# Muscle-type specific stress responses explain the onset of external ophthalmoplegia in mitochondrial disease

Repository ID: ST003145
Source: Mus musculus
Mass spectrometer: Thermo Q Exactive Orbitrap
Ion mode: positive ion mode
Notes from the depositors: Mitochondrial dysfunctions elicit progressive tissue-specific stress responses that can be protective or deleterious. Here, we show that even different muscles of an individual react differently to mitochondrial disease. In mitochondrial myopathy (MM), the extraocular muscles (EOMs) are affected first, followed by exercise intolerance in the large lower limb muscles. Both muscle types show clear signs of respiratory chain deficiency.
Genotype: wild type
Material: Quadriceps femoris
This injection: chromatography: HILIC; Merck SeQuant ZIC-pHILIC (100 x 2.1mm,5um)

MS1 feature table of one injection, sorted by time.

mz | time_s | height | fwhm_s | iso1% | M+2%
584.089 | 709 | 2.2e5 | 11 | 17 | -
362.119 | 709 | 2.0e5 | 10 | - | -
480.111 | 709 | 1.2e5 | 10 | - | -
473.199 | 709 | 9.0e4 | 12 | - | -
422.036 | 709 | 8.8e4 | 12 | - | -
538.083 | 711 | 1.8e5 | 10 | 17 | -
431.177 | 711 | 1.7e5 | 10 | 22 | -
684.256 | 711 | 1.5e5 | 13 | - | -
104.071 | 713 | 1.4e6 | 12 | - | -
135.030 | 714 | 8.4e4 | 11 | - | -
462.042 | 715 | 5.3e5 | 10 | 17 | -
152.057 | 716 | 1.8e6 | 12 | 5 | -
97.028 | 716 | 1.0e5 | 13 | - | -
249.108 | 717 | 9.8e4 | 10 | - | -
153.041 | 717 | 9.2e4 | 11 | - | -
142.086 | 717 | 9.0e4 | 14 | - | -
205.118 | 718 | 1.9e6 | 10 | 8 | -
212.103 | 718 | 1.0e5 | 18 | - | -
364.084 | 718 | 9.5e4 | 11 | - | -
212.105 | 718 | 9.4e4 | 6 | - | -
277.103 | 720 | 1.1e5 | 10 | - | -
349.172 | 720 | 9.9e4 | 12 | 43 | -
484.277 | 721 | 1.0e5 | 13 | 29 | -
566.078 | 723 | 1.3e5 | 10 | 27 | -
261.037 | 724 | 4.6e5 | 11 | - | -
278.064 | 726 | 2.9e5 | 12 | - | -
375.115 | 726 | 1.5e5 | 10 | - | -
243.650 | 726 | 1.0e5 | 12 | - | -
104.071 | 727 | 1.4e6 | 14 | - | -
148.060 | 728 | 1.2e6 | 10 | 7 | -
130.050 | 728 | 3.6e5 | 13 | - | -
428.037 | 728 | 3.5e5 | 18 | 11 | -
263.087 | 728 | 3.3e5 | 8 | 12 | -
262.139 | 728 | 2.2e5 | 10 | - | -
287.087 | 728 | 2.1e5 | 7 | 11 | -
408.161 | 728 | 1.0e5 | 10 | - | -
269.117 | 728 | 9.5e4 | 10 | - | -
327.080 | 729 | 9.7e4 | 8 | - | -
382.030 | 729 | 8.6e4 | 12 | - | -
307.083 | 730 | 2.5e5 | 12 | 30 | -
328.995 | 730 | 1.0e5 | 10 | - | -
613.159 | 733 | 6.1e5 | 12 | 21 | 9
249.072 | 734 | 1.9e5 | 8 | - | -
291.082 | 738 | 1.9e5 | 9 | - | -
336.140 | 738 | 1.8e5 | 11 | - | -
104.071 | 739 | 1.7e6 | 12 | - | -
59.061 | 739 | 1.3e6 | 52 | - | -
82.053 | 739 | 7.0e5 | 37 | - | -
205.155 | 739 | 1.3e5 | 15 | - | -
122.096 | 739 | 9.5e4 | 26 | - | -
259.093 | 741 | 4.8e5 | 7 | 11 | -
238.038 | 741 | 1.7e5 | 8 | - | -
357.934 | 741 | 1.0e5 | 30 | - | -
146.980 | 741 | 9.7e4 | 119 | - | -
241.082 | 741 | 8.6e4 | 11 | - | -
173.081 | 741 | 8.3e4 | 29 | - | -
213.160 | 741 | 7.8e4 | 11 | - | -
277.103 | 742 | 1.1e6 | 9 | 10 | -
193.134 | 742 | 1.6e5 | 42 | - | -
177.162 | 742 | 8.6e4 | 17 | - | -
132.138 | 745 | 9.6e5 | 15 | 8 | -
144.982 | 746 | 2.1e5 | 258 | - | -
202.161 | 746 | 8.4e4 | 17 | - | -
213.094 | 747 | 1.2e5 | 50 | - | -
299.171 | 748 | 2.9e5 | 12 | - | -
168.069 | 748 | 1.0e5 | 49 | - | -
178.169 | 748 | 9.5e4 | 15 | - | -
226.155 | 748 | 7.8e4 | 13 | - | -
414.884 | 749 | 1.6e5 | 39 | - | -
444.031 | 749 | 8.7e4 | 11 | - | -
263.087 | 751 | 6.3e5 | 9 | 9 | -
308.020 | 751 | 2.5e5 | 9 | - | -
195.088 | 751 | 2.4e5 | 37 | - | -
245.077 | 751 | 2.1e5 | 8 | - | -
58.065 | 751 | 2.0e5 | 40 | - | -
198.185 | 751 | 1.7e5 | 48 | - | -
184.181 | 751 | 1.5e5 | 51 | - | -
158.081 | 751 | 1.4e5 | 21 | - | -
182.165 | 751 | 8.8e4 | 5 | - | -
158.118 | 751 | 7.7e4 | 8 | - | -
255.145 | 752 | 9.8e5 | 13 | 11 | -
249.072 | 752 | 8.7e5 | 9 | 8 | -
115.123 | 752 | 1.5e5 | 63 | - | -
375.224 | 754 | 1.2e5 | 11 | - | -
104.071 | 758 | 1.8e6 | 13 | - | -
82.053 | 758 | 6.6e5 | 14 | - | -
188.116 | 758 | 4.3e5 | 13 | 20 | -
109.076 | 758 | 4.2e5 | 20 | - | -
132.102 | 758 | 4.1e5 | 24 | - | -
212.106 | 758 | 1.6e5 | 39 | - | -
338.030 | 759 | 3.3e5 | 10 | 7 | -
212.103 | 759 | 1.8e5 | 19 | - | -
127.100 | 759 | 8.8e4 | 17 | - | -
212.086 | 761 | 1.5e5 | 31 | - | -
104.071 | 765 | 1.3e6 | 6 | - | -
212.105 | 765 | 1.1e5 | 7 | - | -
175.144 | 766 | 1.8e5 | 13 | - | -
116.011 | 766 | 1.6e5 | 16 | - | -
176.995 | 766 | 8.2e4 | 11 | - | -
310.009 | 767 | 1.2e5 | 10 | - | -
